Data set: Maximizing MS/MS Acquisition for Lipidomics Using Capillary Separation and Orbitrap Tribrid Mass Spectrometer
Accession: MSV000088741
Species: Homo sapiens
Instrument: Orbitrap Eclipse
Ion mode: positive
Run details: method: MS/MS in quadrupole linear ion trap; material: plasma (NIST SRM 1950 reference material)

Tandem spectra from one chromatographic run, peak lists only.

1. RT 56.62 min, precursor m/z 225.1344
strong (>30%): 120.0480 106.9810 84.9240 106.0730 105.0430
medium (5-30%): 183.0721 78.9840 91.0060 152.9950 170.0990 95.1040 198.0101 180.0101 82.0490 81.0530 103.0060 55.9210 123.9580

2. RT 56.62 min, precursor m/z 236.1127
strong (>30%): 219.0570 140.9710 56.9650 180.0700 94.9860
medium (5-30%): 57.9490 179.1040 55.9691 77.0111 178.0061 58.9350 133.1321 159.0910
weak (<5%): 105.0730 197.8530 217.9811 102.1040 124.1350

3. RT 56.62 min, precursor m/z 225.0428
strong (>30%): 139.9490 150.0031 118.0200 121.9190 77.9211 149.0140
medium (5-30%): 72.9390 92.9990 91.0360 74.9930 93.9711 146.0260 124.0220 73.9430 196.2111 44.9370 96.0010 108.0021

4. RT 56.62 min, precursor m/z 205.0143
strong (>30%): 149.0011 100.9901 117.0211 118.9420 121.0940
medium (5-30%): 117.9211 123.0410 86.9971 162.9600 135.0730 187.0250 145.0970 56.9180 158.9650 131.1071 139.9390 123.9170 77.9341

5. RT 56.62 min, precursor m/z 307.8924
strong (>30%): 101.0890 90.8891 58.9341
medium (5-30%): 129.0080 171.1880 289.9770 276.0651 56.9340 182.2090 286.2650 261.8690 280.0650 221.8820 93.9681 157.1110 217.2140 209.0710 144.1651

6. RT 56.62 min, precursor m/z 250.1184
strong (>30%): 194.0951 101.0610 161.9130 104.9480 160.9941 80.9980 232.1981 56.9520 59.0020 204.0371 106.8940 117.9950 117.0920 150.0360 221.9420 70.9020 119.0501
medium (5-30%): 115.0210

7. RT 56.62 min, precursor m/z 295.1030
strong (>30%): 227.9680 226.9550 226.0831 99.0530
medium (5-30%): 57.0690 238.1101 73.0110 283.9900 91.9690 230.0730 80.9660 91.0030 69.0610 74.0860 92.9990 83.9820 119.1161 282.2400

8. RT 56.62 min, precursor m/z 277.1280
strong (>30%): 235.1770 221.1260
medium (5-30%): 159.0150 156.9630 56.9771 179.0360 183.0240 177.0440 165.0801 217.0730 231.0220 175.0271 131.1050 133.0340 137.0430 259.1230 173.0590 123.0731

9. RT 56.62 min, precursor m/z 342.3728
strong (>30%): 99.0950 56.9630
medium (5-30%): 85.0100 100.0270 326.1801 97.1081 325.8380 72.9350 92.0850 123.1410 74.1001 213.2230 281.7230 323.9770 113.1100 89.0201 182.0800 282.2610

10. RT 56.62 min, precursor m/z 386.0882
strong (>30%): 227.0070 225.0200 241.1010 166.9601 246.0441 161.9370
medium (5-30%): 301.0820 223.0531 298.0560 221.1550 299.1250 90.9591 218.0140 148.9760 73.0430 239.0760 226.0211 239.9750

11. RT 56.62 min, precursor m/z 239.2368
strong (>30%): 221.0791 91.0691 72.9570 105.1030
medium (5-30%): 89.0780 57.0020 123.1020 109.0461 133.1760 94.9920 70.9510 193.1460 83.0711 196.9700 81.0570 121.0830 69.0230 59.0391

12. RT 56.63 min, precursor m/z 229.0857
strong (>30%): 100.0711
medium (5-30%): 68.9280 114.1351 54.9370 151.0000 83.0410 201.1360 88.0850 105.0091 73.0020 95.0720 56.9061
weak (<5%): 183.0440 97.0741 211.0640 142.0390 173.2041 172.0341

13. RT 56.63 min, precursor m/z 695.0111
strong (>30%): 553.0200 511.0201 426.7621 525.7841 468.7721
medium (5-30%): 356.6841 585.0101 455.8060 384.8970 483.8711 526.1560 399.7791 442.0441 635.0960 484.9140 584.5810 372.9321 512.1990

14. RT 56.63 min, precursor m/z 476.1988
strong (>30%): 241.0190 226.0401 298.1320 239.0261 227.1170 202.0880 372.0650 223.0680 301.1820 240.0070 370.9490 148.9900 299.9771 169.0000 224.9641 167.0191 123.0430 168.0360

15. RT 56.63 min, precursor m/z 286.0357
strong (>30%): 218.9320 162.9330 216.8360 160.9590 144.9980 245.0560 56.9650 263.0221
medium (5-30%): 269.8460 243.9440 172.9640 217.2360 244.2700 152.9920 83.0941 198.2050 99.1180 233.0870

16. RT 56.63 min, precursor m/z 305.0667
strong (>30%): 162.9670 219.0470 164.0070 144.9720 245.0100 262.9990 216.9850 160.8131
medium (5-30%): 111.0431 287.2010 134.9860 147.1410 109.0540 177.0511 172.9291 259.2390 189.0731 161.1340

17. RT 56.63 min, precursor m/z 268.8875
strong (>30%): 99.0171
weak (<5%): 57.0500 125.0650 95.0160 111.0500 80.9310 135.0631 69.0191 149.1380 152.8690 252.1631 83.0060 213.2680 109.1230 196.9260 183.1500 185.1670 209.2300

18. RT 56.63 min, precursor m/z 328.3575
strong (>30%): 239.0681 221.1070 225.0110
medium (5-30%): 57.0700 69.0401 70.9870 91.0560 85.0241
weak (<5%): 73.0951 229.9571 234.0310 99.0781 154.0350 114.1060 171.1280 83.0131 96.9750 229.2220

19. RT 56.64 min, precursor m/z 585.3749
strong (>30%): 102.0630 283.9470 184.1040 201.9920 385.3711
medium (5-30%): 509.0060 477.2780 485.3271 467.1200 443.3150 166.8851 104.1190 166.0380 369.2630 172.9720 229.2620 427.0851 90.8960

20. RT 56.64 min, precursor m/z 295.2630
strong (>30%): 224.9951
medium (5-30%): 73.0721 91.1050 226.9760
weak (<5%): 57.0140 229.0120 277.1111 105.0151 93.0120

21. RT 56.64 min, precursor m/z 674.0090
strong (>30%): 465.7800 550.0730 381.7510 640.3851 648.2620
medium (5-30%): 550.7480 522.5890 382.1581 507.7540 490.8590 523.0590 635.2520 495.6871 229.0471 296.1360 423.7290 508.0990 650.9020

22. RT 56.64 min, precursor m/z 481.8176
strong (>30%): 369.8000 355.7801 91.0611 398.1490 398.8021 332.1880
medium (5-30%): 397.7401 394.1001 407.8860 357.1311 375.1210 425.4950 413.9521 439.7861 432.9651 389.9000 158.9370 345.6760

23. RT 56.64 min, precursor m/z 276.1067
strong (>30%): 105.0080 95.1321
medium (5-30%): 56.9810 197.1221 108.9941 256.8140 121.1510 196.8170 257.2170 215.0791 133.1331 134.9601 151.0390 149.1380 173.2031 181.0911 191.0870 147.0071

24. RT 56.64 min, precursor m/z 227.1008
strong (>30%): 55.0241 82.9650
medium (5-30%): 72.9591 95.0790 69.0100
weak (<5%): 209.1060 100.0780 56.9481 111.1480 81.0231 97.0810 121.0600 84.9920 181.0950 123.1130 71.0391 149.0290 109.1301

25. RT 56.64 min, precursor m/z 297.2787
strong (>30%): 226.9960 224.9950
medium (5-30%): 90.9931 226.0740 56.9701 72.9410 54.9040 282.9701 228.9550 93.0670 80.9650 69.0800 75.0090 97.1010 85.0791 281.0340 111.1190 70.9761

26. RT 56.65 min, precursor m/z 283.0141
strong (>30%): 142.0101 88.0770
medium (5-30%): 54.9561
weak (<5%): 56.9600 69.0960 70.9730

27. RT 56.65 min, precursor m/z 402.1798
strong (>30%): 226.0520 99.0291 224.9541 296.1580 240.1390 239.0850 299.9991 222.1620 221.0930
medium (5-30%): 100.0480 295.2440 314.1570 221.8430 148.9991 166.9370 226.9041 91.0160 299.2120

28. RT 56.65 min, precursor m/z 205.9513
strong (>30%): 149.9480 118.9331 188.0260
medium (5-30%): 119.9080 178.1361 149.0080 100.9190 164.0480 135.1050 160.0281 123.0801 114.9041 124.1240 136.0301 127.9191 121.8950 131.9540 91.0930

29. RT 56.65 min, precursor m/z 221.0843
strong (>30%): 148.9860
medium (5-30%): 91.0561 72.9581 93.0220 209.1340 75.0720 176.9930
weak (<5%): 135.0220 96.9741 205.0421 57.0040 109.0281 92.0660 208.7840 120.9990 139.0951 69.0450 89.0180

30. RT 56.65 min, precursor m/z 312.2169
strong (>30%): 240.0530 222.1260 226.0251
medium (5-30%): 239.2400 73.0371 225.0661 90.9890 312.2201 238.7930 56.9110 221.2740 220.9350 165.0300 151.0551 267.0610 74.0530 277.1340
weak (<5%): 91.9250
